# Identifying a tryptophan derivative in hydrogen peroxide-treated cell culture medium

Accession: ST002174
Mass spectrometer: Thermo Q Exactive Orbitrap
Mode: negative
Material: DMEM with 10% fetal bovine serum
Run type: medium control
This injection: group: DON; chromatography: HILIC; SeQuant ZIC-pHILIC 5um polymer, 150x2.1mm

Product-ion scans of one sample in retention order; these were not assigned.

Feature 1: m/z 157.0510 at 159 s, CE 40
65.013   767
106.040   793
132.056   1000
133.885   449

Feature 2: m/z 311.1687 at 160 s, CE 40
108.970   241
218.070   1000
218.096   374
222.913   204

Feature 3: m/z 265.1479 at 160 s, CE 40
69.836   156
174.675   158
210.261   193
218.077   1000

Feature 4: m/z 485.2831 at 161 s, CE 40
92.063   125
216.968   165
216.993   1000
279.346   197
368.104   144
405.218   130
485.284   947

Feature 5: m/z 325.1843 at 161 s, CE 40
54.756   169
75.268   160
82.817   150
101.622   169
109.895   152
183.084   166
217.447   347
217.472   1000
255.488   165
303.641   237

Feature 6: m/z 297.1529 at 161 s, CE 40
66.918   196
183.011   294
210.074   173
219.050   1000
295.304   188
297.154   1000

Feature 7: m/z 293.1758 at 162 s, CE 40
59.035   120
69.185   139
77.488   121
78.296   131
109.631   129
111.163   151
130.219   136
157.128   145
217.526   1000
288.779   151

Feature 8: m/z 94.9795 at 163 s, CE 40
76.969   1000
94.979   429

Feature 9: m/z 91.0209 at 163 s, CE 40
50.002   314
55.030   103
59.966   172
64.916   88
70.970   100
74.990   1000
75.961   166

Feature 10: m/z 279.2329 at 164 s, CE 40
54.049   860
57.896   811
158.926   864
180.794   1000

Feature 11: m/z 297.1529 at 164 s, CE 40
53.919   700
133.886   777
186.994   775
226.271   1000
280.156   759

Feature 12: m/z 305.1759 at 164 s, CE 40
51.978   150
53.685   153
53.691   144
83.765   151
126.798   139
141.668   172
192.514   157
217.316   1000
224.485   154
226.279   161

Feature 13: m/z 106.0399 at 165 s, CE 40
65.013   1000
66.008   102

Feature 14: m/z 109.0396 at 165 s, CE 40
53.632   100
58.029   124
67.029   1000
78.491   97
88.389   103
97.596   88
109.040   338

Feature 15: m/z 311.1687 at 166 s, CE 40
53.869   208
88.390   181
97.215   169
115.446   203
135.647   182
149.857   162
211.713   243
218.357   1000

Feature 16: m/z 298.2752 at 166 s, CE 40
54.783   145
78.294   134
88.388   128
97.249   149
137.030   156
157.137   137
212.730   120
217.438   1000
226.270   143

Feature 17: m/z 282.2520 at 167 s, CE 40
66.168   113
74.171   97
115.441   128
159.881   94
172.333   101
179.350   89
215.677   1000
270.277   93

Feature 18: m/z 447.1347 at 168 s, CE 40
70.093   160
78.958   226
97.900   165
122.035   174
180.105   161
218.271   1000
322.118   166
447.133   672

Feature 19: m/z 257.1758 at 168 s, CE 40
130.168   244
206.832   256
220.013   1000
226.274   292

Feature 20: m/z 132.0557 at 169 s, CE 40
67.029   1000
81.045   411
91.029   971
105.045   488
132.055   938

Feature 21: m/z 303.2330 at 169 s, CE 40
51.309   137
54.246   134
101.967   159
132.311   136
217.435   1000

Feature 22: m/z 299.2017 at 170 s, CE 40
63.053   778
69.013   763
226.268   1000
299.201   887

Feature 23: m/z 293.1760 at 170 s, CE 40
53.656   212
58.104   226
100.563   240
138.572   257
217.503   596
217.529   1000
226.272   299
241.837   231
279.343   308

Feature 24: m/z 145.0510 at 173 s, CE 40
50.652   196
53.571   188
59.386   182
73.192   191
93.247   217
118.040   1000
145.051   271

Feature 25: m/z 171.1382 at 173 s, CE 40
65.013   229
75.059   118
105.045   124
105.915   117
144.056   158
171.138   1000

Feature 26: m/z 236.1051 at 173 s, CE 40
157.129   423
204.043   323
208.817   303
218.789   1000
218.815   833
236.105   591

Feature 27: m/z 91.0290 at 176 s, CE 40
50.002   164
59.966   169
74.990   1000
75.961   159
84.865   66
91.029   247

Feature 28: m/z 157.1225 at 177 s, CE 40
65.013   94
102.875   44
130.040   167
157.122   1000

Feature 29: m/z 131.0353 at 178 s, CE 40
50.589   119
65.013   365
69.611   120
88.385   140
89.013   646
93.275   115
131.035   1000

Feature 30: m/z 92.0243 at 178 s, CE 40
65.013   1000
92.024   392

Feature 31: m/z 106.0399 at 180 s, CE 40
65.013   1000
66.009   104

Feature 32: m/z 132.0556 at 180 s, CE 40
65.013   1000
91.030   582
106.040   543
128.133   358

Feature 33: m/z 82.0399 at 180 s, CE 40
51.309   715
62.377   695
82.040   1000

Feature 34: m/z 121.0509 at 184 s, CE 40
68.569   940
82.166   891
88.388   1000

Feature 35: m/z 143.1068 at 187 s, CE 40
56.566   224
59.770   201
61.166   193
115.441   233
143.107   1000

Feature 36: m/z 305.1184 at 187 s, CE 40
53.543   213
65.358   168
78.293   188
100.566   230
125.428   206
177.640   196
184.012   182
185.465   168
217.325   1000
217.351   313

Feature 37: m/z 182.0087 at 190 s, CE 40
108.021   279
109.770   101
110.356   79
115.446   120
122.828   76
138.018   1000
139.477   87
159.290   86
182.009   309

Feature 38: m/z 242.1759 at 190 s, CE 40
115.890   844
128.099   855
140.954   972
187.005   1000

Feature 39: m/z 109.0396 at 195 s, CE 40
50.599   733
51.308   750
52.642   1000
60.291   762
62.643   752
66.526   716
67.507   819
78.294   818
88.349   706

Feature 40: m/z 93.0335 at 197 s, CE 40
52.855   127
78.293   147
83.783   141
88.386   141
93.034   1000

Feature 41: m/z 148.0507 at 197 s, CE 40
57.085   568
88.387   1000
92.190   654
106.858   605
133.887   707

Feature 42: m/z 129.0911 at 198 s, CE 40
66.958   486
68.923   535
104.927   482
129.091   1000

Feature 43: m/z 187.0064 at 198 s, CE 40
79.956   193
107.049   1000
107.933   147
133.841   168
187.005   806

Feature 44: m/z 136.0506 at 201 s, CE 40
64.990   745
88.797   729
94.388   755
115.441   1000

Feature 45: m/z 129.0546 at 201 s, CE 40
55.057   655
55.349   653
60.341   604
60.740   737
63.652   800
67.784   752
70.061   645
100.378   607
100.562   590
129.055   1000

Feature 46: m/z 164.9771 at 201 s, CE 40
62.963   65
78.958   1000
130.990   63
164.977   303

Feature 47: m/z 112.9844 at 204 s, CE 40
68.995   1000

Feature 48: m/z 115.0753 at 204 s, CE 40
62.273   454
65.765   478
68.995   786
69.835   626
75.345   469
91.480   434
115.075   1000

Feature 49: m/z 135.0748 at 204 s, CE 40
63.800   1000
67.462   936
73.298   940
109.057   957

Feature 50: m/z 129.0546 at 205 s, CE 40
52.236   941
62.681   1000
65.014   965
78.320   945
126.441   841

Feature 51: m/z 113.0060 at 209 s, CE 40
68.995   1000

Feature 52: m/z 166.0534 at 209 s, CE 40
59.495   98
59.751   84
63.766   82
65.019   91
66.710   92
79.956   673
100.569   100
166.054   1000

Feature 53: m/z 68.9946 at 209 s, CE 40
51.460   90
54.662   98
68.995   1000

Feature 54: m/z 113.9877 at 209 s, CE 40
68.995   1000
69.998   904
72.958   40
74.056   43

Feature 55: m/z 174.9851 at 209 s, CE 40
55.230   862
79.369   813
84.771   916
109.941   875
160.805   1000

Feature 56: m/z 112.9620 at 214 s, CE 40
68.995   1000

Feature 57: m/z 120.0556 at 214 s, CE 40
63.065   299
87.238   318
115.446   287
120.055   1000

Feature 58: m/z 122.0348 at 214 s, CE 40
57.120   746
59.798   775
60.682   765
60.956   702
82.180   1000
91.284   826
114.537   810

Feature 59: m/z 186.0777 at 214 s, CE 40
70.635   849
121.051   1000

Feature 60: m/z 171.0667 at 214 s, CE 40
56.326   473
60.340   438
60.599   413
84.281   427
86.538   399
107.624   409
115.443   401
171.066   1000
